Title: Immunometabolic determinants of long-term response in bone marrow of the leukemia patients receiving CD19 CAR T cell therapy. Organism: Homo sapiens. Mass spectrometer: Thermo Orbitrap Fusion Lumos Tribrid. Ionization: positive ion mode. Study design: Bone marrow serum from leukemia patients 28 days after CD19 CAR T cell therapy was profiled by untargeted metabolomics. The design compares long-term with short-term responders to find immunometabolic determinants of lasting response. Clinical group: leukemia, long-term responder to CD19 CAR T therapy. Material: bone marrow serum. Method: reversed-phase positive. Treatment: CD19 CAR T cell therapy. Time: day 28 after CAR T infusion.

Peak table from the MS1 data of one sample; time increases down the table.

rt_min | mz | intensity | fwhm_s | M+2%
9.77 | 514.8785 | 2.2e6 | 7 | -
9.77 | 279.2319 | 9.0e5 | 7 | -
9.77 | 622.9372 | 6.1e5 | 7 | -
9.78 | 297.2427 | 1.6e6 | 3 | -
9.78 | 337.2738 | 1.6e6 | 3 | -
9.78 | 285.0945 | 1.5e6 | 5 | -
9.78 | 285.1480 | 9.3e5 | 2 | -
9.78 | 505.8633 | 9.2e5 | 8 | -
9.79 | 631.4501 | 3.6e6 | 7 | -
9.79 | 748.5231 | 1.5e6 | 8 | -
9.79 | 291.6103 | 1.5e6 | 3 | -
9.79 | 548.2747 | 1.4e6 | 2 | -
9.79 | 385.2738 | 9.8e5 | 2 | -
9.80 | 292.1097 | 1.6e6 | 3 | -
9.80 | 283.6302 | 1.3e6 | 4 | -
9.80 | 583.2115 | 1.1e6 | 2 | -
9.80 | 582.2127 | 9.9e5 | 2 | -
9.80 | 283.1311 | 8.3e5 | 4 | -
9.80 | 101.0115 | 7.3e5 | 6 | -
9.81 | 776.5723 | 3.8e6 | 9 | 15
9.81 | 514.3766 | 3.8e6 | 8 | -
9.81 | 200.2009 | 3.2e6 | 3 | -
9.81 | 178.2900 | 1.8e6 | 3 | -
9.81 | 586.4525 | 1.7e6 | 7 | -
9.81 | 819.3545 | 9.4e5 | 2 | -
9.81 | 568.3999 | 7.5e5 | 8 | -
9.81 | 600.9240 | 6.0e5 | 8 | -
9.81 | 490.2909 | 6.0e5 | 2 | -
9.82 | 609.4368 | 4.2e6 | 7 | -
9.82 | 492.3637 | 3.4e6 | 7 | -
9.82 | 288.1251 | 6.8e5 | 8 | -
9.82 | 553.7251 | 5.9e5 | 11 | -
9.83 | 287.6258 | 8.7e5 | 5 | -
9.84 | 726.5101 | 1.9e6 | 7 | -
9.84 | 568.7350 | 6.5e5 | 5 | -
9.85 | 115.9640 | 4.1e6 | 6 | -
9.85 | 483.8505 | 1.0e6 | 4 | -
9.85 | 966.6922 | 8.6e5 | 7 | -
9.85 | 583.0758 | 7.1e5 | 11 | -
9.85 | 669.2829 | 6.5e5 | 3 | -
9.85 | 256.6794 | 6.2e5 | 4 | -
9.86 | 279.6099 | 5.0e6 | 3 | -
9.86 | 280.1092 | 4.2e6 | 3 | -
9.86 | 123.0804 | 3.0e6 | 12 | -
9.86 | 559.2110 | 2.6e6 | 3 | -
9.86 | 361.2738 | 2.5e6 | 3 | -
9.86 | 524.2743 | 2.3e6 | 2 | -
9.86 | 558.2122 | 2.0e6 | 3 | -
9.86 | 484.2822 | 1.6e6 | 3 | -
9.86 | 498.1584 | 9.5e5 | 3 | -
9.86 | 267.1720 | 8.9e5 | 2 | -
9.86 | 497.1598 | 7.4e5 | 2 | -
9.86 | 239.1642 | 6.7e5 | 3 | -
9.86 | 632.1079 | 5.9e5 | 4 | -
9.86 | 601.4244 | 5.7e5 | 8 | -
9.86 | 512.3343 | 5.0e6 | 3 | 7
9.86 | 235.1694 | 3.2e6 | 3 | -
9.86 | 704.4968 | 2.9e6 | 7 | -
9.86 | 178.2896 | 2.2e6 | 3 | -
9.86 | 283.0788 | 8.9e5 | 6 | -
9.86 | 579.4120 | 5.9e5 | 8 | -
9.87 | 587.4240 | 4.1e6 | 8 | -
9.87 | 204.1383 | 3.5e6 | 3 | -
9.87 | 732.5472 | 3.0e6 | 7 | 14
9.87 | 922.6662 | 1.2e6 | 7 | -
9.87 | 249.1849 | 1.0e6 | 3 | -
9.87 | 539.0498 | 8.1e5 | 8 | -
9.87 | 395.2770 | 8.0e5 | 3 | -
9.88 | 682.4840 | 2.7e6 | 9 | -
9.88 | 470.3504 | 2.3e6 | 8 | -
9.88 | 500.2748 | 1.9e6 | 3 | -
9.88 | 534.2125 | 1.6e6 | 3 | -
9.88 | 474.1586 | 8.5e5 | 3 | -
9.88 | 790.5583 | 5.7e5 | 39 | -
9.89 | 337.2738 | 3.9e6 | 3 | -
9.89 | 268.1092 | 3.4e6 | 3 | -
9.89 | 267.6099 | 3.1e6 | 3 | -
9.89 | 535.2109 | 2.2e6 | 3 | -
9.89 | 460.2829 | 1.4e6 | 2 | -
9.89 | 955.5769 | 9.2e5 | 2 | -
9.89 | 112.5196 | 9.1e5 | 10 | -
9.89 | 542.4264 | 8.1e5 | 5 | -
9.89 | 578.9105 | 7.4e5 | 7 | -
9.89 | 306.2792 | 6.1e5 | 2 | -
9.90 | 565.4107 | 4.1e6 | 7 | -
9.90 | 556.8975 | 1.1e6 | 5 | -
9.90 | 778.0457 | 1.0e6 | 5 | -
9.90 | 461.8374 | 7.6e5 | 8 | -
9.90 | 471.3529 | 6.5e5 | 5 | -
9.90 | 800.0587 | 5.7e5 | 6 | -
9.91 | 437.3263 | 8.1e5 | 2 | -
9.91 | 474.3062 | 8.1e5 | 5 | -
9.92 | 178.2900 | 1.9e6 | 3 | -
9.92 | 878.6403 | 1.7e6 | 7 | -
9.92 | 588.0820 | 6.9e5 | 5 | -
9.93 | 543.3977 | 3.3e6 | 8 | -
9.93 | 660.4710 | 3.0e6 | 7 | -
9.93 | 688.5203 | 1.9e6 | 7 | -
9.93 | 178.2870 | 1.7e6 | 3 | -
9.93 | 448.3374 | 1.2e6 | 5 | -
9.93 | 101.0114 | 7.8e5 | 9 | -
9.94 | 755.5312 | 1.3e6 | 7 | -
9.94 | 223.9885 | 8.5e5 | 92 | -
9.94 | 534.8841 | 7.8e5 | 9 | -
9.94 | 777.5428 | 7.2e5 | 8 | -
9.95 | 879.6440 | 8.9e5 | 7 | -
9.95 | 163.0753 | 6.8e5 | 5 | -
9.96 | 587.7478 | 6.2e5 | 10 | -
9.96 | 507.1456 | 6.1e5 | 11 | -
9.97 | 638.4580 | 3.4e6 | 8 | -
9.97 | 543.8996 | 2.1e6 | 6 | -
9.97 | 371.1022 | 1.7e6 | 3 | -
9.97 | 661.4738 | 1.1e6 | 7 | -
9.97 | 509.3796 | 7.8e5 | 17 | -
9.97 | 573.4068 | 6.3e5 | 6 | -
9.98 | 115.9640 | 4.5e6 | 10 | -
9.98 | 416.2644 | 2.0e6 | 3 | -
9.98 | 734.0195 | 1.4e6 | 7 | -
9.98 | 444.2953 | 8.4e5 | 3 | -
9.98 | 399.2377 | 8.4e5 | 3 | -
9.98 | 421.2200 | 6.6e5 | 3 | -
9.98 | 556.2754 | 6.6e5 | 2 | -
9.98 | 214.2165 | 5.6e5 | 2 | -
9.99 | 508.1440 | 1.1e6 | 9 | -
10.00 | 711.5048 | 2.1e6 | 9 | -
10.00 | 397.2927 | 1.0e6 | 2 | -
10.01 | 275.6255 | 4.4e6 | 5 | -
10.01 | 521.3845 | 2.9e6 | 7 | -
10.01 | 616.4447 | 2.8e6 | 8 | -
10.01 | 357.2999 | 2.5e6 | 3 | -
10.01 | 834.6136 | 2.1e6 | 8 | -
10.01 | 551.2421 | 1.8e6 | 6 | -
10.01 | 733.5178 | 1.8e6 | 9 | -
10.01 | 174.1278 | 1.3e6 | 2 | -
10.01 | 644.4944 | 1.2e6 | 6 | -
10.01 | 339.2893 | 1.1e6 | 3 | -
10.01 | 512.8712 | 9.6e5 | 4 | -
10.01 | 265.2526 | 8.5e5 | 2 | -
10.01 | 558.3974 | 6.4e5 | 7 | -
10.02 | 276.1248 | 4.3e6 | 6 | -
10.02 | 516.3062 | 2.1e6 | 5 | -
10.02 | 522.7839 | 8.3e5 | 4 | -
10.02 | 281.2475 | 8.1e5 | 2 | -
10.02 | 355.1772 | 6.8e5 | 3 | -
10.02 | 550.2437 | 6.2e5 | 10 | -
10.02 | 522.2846 | 5.7e5 | 3 | -
10.03 | 807.0670 | 5.7e5 | 8 | -
10.04 | 144.9568 | 4.6e6 | 29 | -
10.04 | 123.0804 | 3.0e6 | 6 | -
10.04 | 113.0167 | 1.9e6 | 31 | -
10.04 | 101.5087 | 1.9e6 | 33 | -
10.04 | 712.0066 | 1.5e6 | 7 | -
10.04 | 980.7078 | 7.0e5 | 6 | -
10.05 | 395.2064 | 3.2e6 | 2 | -
10.05 | 313.1332 | 2.4e6 | 4 | -
10.05 | 499.3716 | 2.4e6 | 7 | -
10.05 | 312.6337 | 2.2e6 | 4 | -
10.05 | 512.2853 | 2.1e6 | 3 | -
10.05 | 489.2095 | 1.5e6 | 3 | -
10.05 | 625.2583 | 9.2e5 | 4 | -
10.05 | 391.2841 | 5.9e5 | 26 | -
10.05 | 594.4318 | 3.2e6 | 7 | -
10.05 | 508.3759 | 2.5e6 | 18 | -
10.05 | 790.5886 | 1.9e6 | 6 | -
10.05 | 178.2875 | 1.8e6 | 4 | -
10.05 | 543.7218 | 6.4e5 | 9 | -
10.06 | 144.9822 | 3.3e6 | 33 | -
10.06 | 399.2508 | 2.6e6 | 3 | -
10.06 | 454.2929 | 1.8e6 | 3 | -
10.06 | 247.2269 | 1.7e6 | 3 | -
10.06 | 208.0153 | 1.2e6 | 57 | -
10.06 | 329.2091 | 1.1e6 | 2 | -
10.06 | 712.5083 | 9.4e5 | 8 | -
10.06 | 269.2089 | 8.2e5 | 3 | -
10.06 | 784.5511 | 7.6e5 | 7 | -
10.06 | 102.5085 | 7.3e5 | 40 | -
10.06 | 379.3055 | 6.6e5 | 3 | -
10.06 | 490.8585 | 6.5e5 | 7 | -
10.06 | 196.1029 | 6.3e5 | 2 | -
10.07 | 151.0965 | 3.8e6 | 3 | -
10.07 | 689.4919 | 2.5e6 | 8 | -
10.07 | 195.1022 | 2.2e6 | 3 | -
10.07 | 194.6033 | 2.1e6 | 3 | -
10.07 | 396.3321 | 2.0e6 | 3 | -
10.07 | 417.3366 | 1.1e6 | 2 | -
10.07 | 133.0859 | 9.2e5 | 3 | -
10.07 | 348.1705 | 6.9e5 | 2 | -
10.07 | 840.5730 | 5.9e5 | 4 | -
10.07 | 334.2955 | 5.9e5 | 2 | -
10.07 | 394.1760 | 5.8e5 | 2 | -
10.08 | 112.5195 | 1.3e6 | 15 | -
10.08 | 101.0116 | 1.1e6 | 11 | -
10.09 | 355.2843 | 3.0e6 | 3 | -
10.09 | 117.9595 | 1.9e6 | 70 | -
10.09 | 158.9860 | 1.3e6 | 70 | -
10.09 | 395.2769 | 1.1e6 | 3 | -
10.09 | 704.5780 | 7.9e5 | 40 | -
10.10 | 156.9906 | 2.7e6 | 90 | -
10.10 | 572.4185 | 2.7e6 | 8 | -
10.10 | 380.1678 | 1.8e6 | 4 | -
